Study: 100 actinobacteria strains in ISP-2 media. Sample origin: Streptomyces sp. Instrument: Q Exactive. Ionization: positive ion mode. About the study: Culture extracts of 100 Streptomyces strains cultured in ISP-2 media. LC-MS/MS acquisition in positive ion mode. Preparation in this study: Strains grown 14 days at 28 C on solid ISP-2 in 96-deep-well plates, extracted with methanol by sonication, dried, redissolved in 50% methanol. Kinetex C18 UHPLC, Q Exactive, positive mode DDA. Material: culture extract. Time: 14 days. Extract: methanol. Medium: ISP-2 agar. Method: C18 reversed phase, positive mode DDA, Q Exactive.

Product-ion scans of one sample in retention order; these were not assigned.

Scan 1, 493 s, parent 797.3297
797.3299 113
446.0600 122
445.0571 999
427.0467 100
401.0669 53
400.0544 38
399.0516 472
353.2800 53
145.0971 33

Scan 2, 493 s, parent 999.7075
792.5836 56
582.4484 115
571.3450 77
564.4376 52
511.4112 48
494.4040 65
493.4004 415
472.2770 58
470.2979 63
452.2876 70
412.3427 72
402.2431 93
401.2399 999
399.2603 45
394.3318 91
383.2290 82
381.2501 104
353.2539 57
353.2188 114
325.2236 35
300.1920 141
283.1849 32
282.1814 481
229.1548 173
211.1442 414
189.1234 61
183.1494 612

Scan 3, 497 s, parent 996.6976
585.3607 40
582.4475 97
564.4374 80
511.4095 84
494.4037 65
493.4006 529
486.2919 36
484.3132 34
466.3031 90
416.2595 99
415.2555 999
412.3419 109
401.2404 43
397.2441 66
394.3315 168
385.2454 33
384.3485 42
381.2491 77
367.2348 154
353.2551 118
339.2393 89
314.2078 179
300.1921 37
297.2006 36
296.1972 664
282.1816 91
268.1658 54
229.1550 216
212.1477 57
211.1443 816
205.1183 62
197.1285 85
189.1235 76
183.1494 809
169.1337 61
169.0974 47

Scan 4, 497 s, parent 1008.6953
608.4626 71
590.4525 42
571.3446 51
520.4193 68
519.4160 407
472.2775 50
470.2979 43
452.2869 85
438.3585 117
420.3482 174
410.3634 37
402.2436 93
401.2399 999
399.2601 38
383.2296 107
381.2494 91
353.2542 67
353.2191 147
325.2239 50
304.1870 31
300.1918 164
286.1766 30
283.1847 37
282.1815 624
268.1658 34
229.1548 221
211.1443 676
191.1028 40
189.1234 60
183.1494 894
173.0923 46
169.0974 45
123.0417 33

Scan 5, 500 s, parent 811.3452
811.3455 131
446.0600 94
445.0570 999
427.0464 104
401.0675 50
400.0544 45
399.0515 470
367.2961 55

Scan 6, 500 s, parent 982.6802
582.4466 92
571.3448 44
564.4369 52
511.4099 50
495.4148 57
494.4043 46
493.4004 622
470.2970 58
452.2887 100
412.3412 125
402.2425 96
401.2400 923
399.2597 44
396.3468 58
394.3321 180
384.3467 44
383.2298 116
381.2502 122
353.2545 94
353.2190 131
325.2233 47
300.1920 194
283.1846 68
282.1815 602
268.1653 44
229.1549 297
211.1443 753
191.1029 55
189.1234 112
187.1077 43
184.1532 41
183.1493 999
173.0921 64
169.0974 76
123.0804 44
123.0416 64

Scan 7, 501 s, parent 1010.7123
792.5838 38
774.5762 34
679.5015 32
599.3774 45
583.4517 32
582.4483 121
564.4368 77
511.4108 61
498.3292 59
494.4036 67
493.4004 539
480.3181 125
452.3228 36
430.2748 87
429.2711 999
412.3420 115
399.2603 83
394.3318 185
384.3478 50
381.2498 262
353.2549 140
328.2234 169
311.2162 39
310.2126 672
282.1815 91
268.1657 33
229.1548 197
219.1341 135
212.1477 37
211.1442 960
189.1234 57
184.1528 31
183.1493 816
169.0973 49

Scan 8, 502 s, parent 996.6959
582.4481 99
564.4373 68
511.4109 47
494.4036 96
493.4004 591
475.3897 34
470.2970 48
468.2817 30
452.2870 59
416.2586 64
415.2554 650
412.3423 134
399.2605 40
397.2448 220
394.3318 201
384.3476 59
381.2498 94
371.2293 35
353.2543 75
353.2192 81
325.2237 38
300.1919 235
283.1848 40
282.1813 573
268.1657 38
254.1864 40
229.1548 303
211.1442 609
205.1184 106
189.1234 77
187.1078 228
184.1526 49
183.1493 999
171.1128 31
169.0973 51

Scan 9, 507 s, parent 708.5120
664.4574 50
663.4539 143
608.3951 135
607.3917 634
566.5218 46
552.3321 192
551.3287 999
496.2692 134
495.2663 662
439.2039 70
123.0804 37
123.0418 57

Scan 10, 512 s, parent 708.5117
664.4576 41
663.4549 160
608.3951 176
607.3918 655
552.3325 197
551.3289 999
496.2699 102
495.2664 696
447.3584 96
439.2048 54
245.1862 38

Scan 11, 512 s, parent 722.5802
608.3944 40
607.3918 80
578.4530 35
564.4368 57
552.3317 55
551.3288 185
532.4501 31
518.4286 40
496.2697 56
495.2668 180
465.3679 118
464.3851 109
448.3623 158
447.3586 962
420.3664 51
419.3635 321
413.2762 56
245.1859 37
232.1739 70
231.1706 999
227.1758 143
213.1600 118
199.1806 125
186.1489 48
185.1649 163
132.1021 63

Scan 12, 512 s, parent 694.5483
564.4365 34
518.4314 38
465.3681 105
464.3856 73
448.3617 165
447.3586 783
419.3636 278
232.1737 65
231.1706 999
227.1754 139
213.1600 163
199.1806 133
186.1492 87
185.1651 128
132.1017 57
123.0804 32
118.0863 38

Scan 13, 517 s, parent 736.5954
663.5410 30
578.4536 68
532.4477 41
465.3680 113
464.3850 89
448.3617 132
447.3585 750
427.2920 41
420.3665 39
419.3635 230
246.1898 61
245.1862 999
227.1756 255
200.1646 74
199.1806 253
132.1020 73

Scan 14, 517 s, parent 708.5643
663.4546 108
608.3956 152
607.3919 465
578.4527 31
560.4430 33
552.3322 187
551.3290 740
532.4470 30
496.2700 90
495.2665 479
465.3688 101
464.3861 59
448.3621 129
447.3586 741
439.2045 43
427.2921 33
420.3676 49
419.3638 245
246.1900 64
245.1863 999
227.1756 257
200.1647 86
199.1806 254
132.1020 93

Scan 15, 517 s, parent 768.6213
578.4507 35
465.3697 102
448.3619 176
447.3583 999
259.2018 288
227.1758 134
199.1808 128
146.1177 186
123.0803 35

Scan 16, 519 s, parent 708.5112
663.4548 139
608.3960 171
607.3918 604
552.3320 180
551.3290 999
496.2701 85
495.2663 678
465.3694 46
447.3586 286
439.2043 31
419.3645 104
245.1862 339
227.1759 115
199.1807 118
132.1019 37
123.0804 37

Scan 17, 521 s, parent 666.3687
622.3148 205
621.3111 999
565.2488 91
510.1895 50
509.1857 314
453.1234 75
433.1541 48
335.1773 97
279.1147 67
271.2061 60
223.0521 34
215.1435 36

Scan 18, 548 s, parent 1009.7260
965.6680 84
964.6675 106
947.6613 150
946.6588 474
936.6718 92
928.6459 102
736.5237 109
665.4857 107
572.3481 77
571.3448 307
566.4169 49
564.4372 111
553.3322 63
495.3791 43
493.4010 109
475.3890 71
472.2783 53
452.2868 316
424.2915 61
402.2426 99
401.2398 999
394.3316 92
383.2294 153
381.2491 209
365.2186 78
361.2093 58
353.2544 107
353.2198 140
325.2235 56
282.1812 264
239.1758 49
211.1445 267
191.1025 63
183.1493 541
173.0921 48
169.0974 44
